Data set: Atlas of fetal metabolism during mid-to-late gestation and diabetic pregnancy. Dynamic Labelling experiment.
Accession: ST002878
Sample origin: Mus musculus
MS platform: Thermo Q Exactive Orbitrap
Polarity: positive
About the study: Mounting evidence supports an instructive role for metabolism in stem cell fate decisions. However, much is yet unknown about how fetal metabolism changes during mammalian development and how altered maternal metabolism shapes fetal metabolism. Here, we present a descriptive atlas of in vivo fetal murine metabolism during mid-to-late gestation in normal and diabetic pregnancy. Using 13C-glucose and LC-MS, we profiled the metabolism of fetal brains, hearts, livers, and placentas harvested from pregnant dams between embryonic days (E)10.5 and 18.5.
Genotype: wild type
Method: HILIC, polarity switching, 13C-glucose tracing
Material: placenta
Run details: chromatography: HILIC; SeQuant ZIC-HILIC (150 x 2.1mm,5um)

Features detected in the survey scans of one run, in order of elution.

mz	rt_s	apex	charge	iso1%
591.9205	1406	3.1e3	-	-
207.0172	1409	3.8e3	-	-
101.0793	1409	3.4e3	-	-
647.4574	1413	9.8e3	1	45
512.5021	1413	4.4e3	-	-
85.0652	1413	2.8e3	-	-
134.0711	1413	2.6e3	-	-
115.9642	1416	4.3e3	-	-
169.0719	1416	3.1e3	-	-
97.0400	1416	2.7e3	-	-
313.2838	1419	9.4e3	-	-
207.1852	1419	8.9e3	-	-
88.0397	1419	4.0e3	-	-
388.2103	1419	3.3e3	-	-
198.1484	1426	4.0e3	-	-
540.5329	1426	3.3e3	-	-
182.0479	1426	3.2e3	-	-
328.2948	1426	3.2e3	-	-
227.1385	1426	2.8e3	-	-
309.1798	1426	2.3e3	-	-
112.1083	1429	2.6e4	-	-
446.9991	1429	7.0e3	-	-
417.9560	1429	3.0e3	-	-
259.1685	1429	2.9e3	-	-
194.0978	1429	2.8e3	-	-
413.0118	1432	3.6e4	1	20
193.0016	1432	6.6e3	-	-
79.0230	1432	6.4e3	-	-
448.9995	1432	6.2e3	-	-
355.3671	1432	4.9e3	-	-
100.0759	1436	4.4e4	-	-
112.1232	1436	3.5e3	-	-
174.1486	1436	2.7e3	-	-
197.1168	1436	2.2e3	-	-
280.1614	1436	2.1e3	-	-
513.9435	1439	4.6e3	-	-
242.2834	1439	4.2e3	-	-
423.1814	1439	3.1e3	-	-
126.0218	1443	4.2e3	-	-
148.1117	1446	2.3e3	-	-
130.1589	1449	9.4e4	-	-
181.0855	1449	2.3e3	-	-
112.0985	1453	4.6e3	-	-
282.2054	1453	3.5e3	-	-
213.1479	1453	2.8e3	-	-
196.1693	1453	2.2e3	-	-
225.1843	1456	3.1e3	-	-
438.3771	1456	2.5e3	-	-
214.9834	1456	2.4e3	-	-
622.8733	1456	2.4e3	-	-
92.0579	1456	2.0e3	-	-
199.1324	1459	2.0e3	-	-
318.2994	1459	2.0e3	-	-
194.0888	1459	2.0e3	-	-
109.1014	1463	4.6e4	-	-
96.0447	1463	2.6e3	-	-
113.0904	1463	2.2e3	-	-
283.1736	1463	2.0e3	-	-
131.0814	1466	2.9e3	-	-
235.1877	1466	2.1e3	-	-
331.0013	1466	2.0e3	-	-
95.0858	1469	8.6e4	-	-
163.1155	1469	2.6e3	-	-
181.1583	1469	2.1e3	-	-
100.0760	1473	4.4e4	-	-
299.2572	1473	3.1e3	-	-
155.1175	1473	2.8e3	-	-
526.4295	1473	2.8e3	-	-
139.0863	1473	2.7e3	-	-
392.2863	1473	2.6e3	-	-
304.9246	1473	2.6e3	-	-
200.1835	1473	2.6e3	-	-
280.1615	1473	2.2e3	-	-
227.0907	1473	2.1e3	-	-
179.1427	1476	2.2e3	-	-
129.1273	1476	2.2e3	-	-
112.1209	1479	3.4e3	-	-
327.3359	1479	3.4e3	-	-
394.0447	1479	2.7e3	-	-
208.0964	1479	2.4e3	-	-
212.1054	1483	1.1e4	-	-
277.1790	1483	2.8e3	-	-
195.1741	1483	2.3e3	-	-
145.0969	1483	1.8e3	-	-
299.3048	1486	3.5e3	-	-
315.2996	1486	2.8e3	-	-
121.0648	1486	2.7e3	-	-
169.0969	1486	2.6e3	-	-
95.0858	1490	8.6e4	-	-
112.1081	1490	3.8e4	-	-
249.1843	1490	2.8e3	-	-
182.1173	1490	2.6e3	-	-
96.0448	1490	2.6e3	-	-
340.3199	1490	2.1e3	-	-
144.9819	1493	4.7e4	1	4
438.3772	1493	3.0e3	-	-
461.9453	1493	2.6e3	-	-
318.1539	1493	2.3e3	-	-
126.0661	1493	2.3e3	-	-
299.1595	1493	2.2e3	-	-
97.1015	1493	2.1e3	-	-
112.0176	1493	1.9e3	-	-
262.1236	1496	2.6e3	-	-
186.1485	1500	2.7e3	-	-
388.2100	1500	2.2e3	-	-
166.1224	1500	2.1e3	-	-
95.0607	1503	4.2e4	-	-
163.0386	1503	3.0e3	-	-
109.1014	1506	4.3e4	-	-
171.1201	1506	3.5e3	-	-
141.1383	1506	3.1e3	-	-
146.0809	1506	2.5e3	-	-
271.2258	1506	2.5e3	-	-
206.0666	1506	2.4e3	-	-
182.0478	1506	2.2e3	-	-
144.9819	1513	3.9e4	-	-
112.1250	1513	5.2e3	-	-
229.1065	1513	2.6e3	-	-
394.1881	1513	2.5e3	-	-
101.0712	1513	2.5e3	-	-
181.0856	1513	2.4e3	-	-
505.2192	1513	2.4e3	-	-
295.1643	1513	2.1e3	-	-
230.2472	1516	2.7e4	1	15
304.2989	1516	5.2e3	-	-
397.9149	1516	3.1e3	-	-
168.1016	1516	2.8e3	-	-
241.2157	1516	2.7e3	-	-
139.0863	1516	2.7e3	-	-
482.4036	1516	2.7e3	-	-
217.1583	1516	2.6e3	-	-
128.0816	1516	2.5e3	-	-
328.2010	1520	2.6e3	-	-
87.0445	1520	2.4e3	-	-
112.1084	1526	4.1e4	1	8
254.1742	1526	2.6e3	-	-
197.1168	1526	2.5e3	-	-
195.1126	1526	2.5e3	-	-
179.1175	1526	1.8e3	-	-
249.1842	1530	3.0e3	-	-
309.1796	1530	2.8e3	-	-
408.8717	1530	2.6e3	-	-
280.1615	1530	2.1e3	-	-
88.0761	1533	9.0e4	-	-
212.0841	1533	1.3e4	-	-
97.0400	1533	2.1e3	-	-
95.0858	1537	9.0e4	-	-
112.1288	1537	2.8e3	-	-
130.0650	1537	2.4e3	-	-
303.9023	1537	2.3e3	-	-
90.0917	1540	4.0e4	-	-
150.1122	1540	2.8e3	-	-
108.0447	1540	2.6e3	-	-
438.1776	1540	2.4e3	-	-
283.1732	1540	1.8e3	-	-
202.2160	1543	2.0e4	-	-
228.2679	1543	3.5e3	-	-
222.1482	1543	3.4e3	-	-
186.1484	1543	2.6e3	-	-
95.0607	1547	4.9e4	-	-
100.0760	1547	4.4e4	-	-
212.1037	1547	1.1e4	-	-
153.0655	1547	2.6e3	-	-
224.0912	1547	2.5e3	-	-
271.2257	1547	2.3e3	-	-
90.0917	1550	4.2e4	-	-
227.0907	1550	3.2e3	-	-
165.1271	1550	2.7e3	-	-
129.1273	1550	2.4e3	-	-
252.9966	1550	2.2e3	-	-
182.0478	1553	2.5e3	-	-
165.1020	1557	3.2e3	-	-
328.2010	1557	2.5e3	-	-
96.0447	1557	2.4e3	-	-
452.3200	1560	2.8e3	-	-
131.0814	1560	2.6e3	-	-
195.1740	1560	2.6e3	-	-
128.1433	1560	2.5e3	-	-
120.0555	1560	2.5e3	-	-
197.1167	1560	2.5e3	-	-
104.0708	1563	8.5e4	-	-
95.0607	1563	4.9e4	-	-
144.9819	1563	4.4e4	-	-
112.1085	1563	3.8e4	-	-
147.0761	1563	2.6e3	-	-
344.2268	1563	2.4e3	-	-
429.0585	1567	2.5e4	1	29
171.1048	1567	2.9e3	-	-
140.0816	1567	1.9e3	-	-
331.0010	1570	2.6e3	-	-
112.1246	1573	6.0e3	-	-
212.1083	1573	5.7e3	-	-
148.1117	1573	3.1e3	-	-
237.1842	1573	2.7e3	-	-
113.0904	1573	2.6e3	-	-
167.1427	1573	2.3e3	-	-
272.2576	1573	2.2e3	-	-
112.0993	1577	5.8e3	-	-
91.0951	1577	2.9e3	-	-
166.1223	1577	2.9e3	-	-
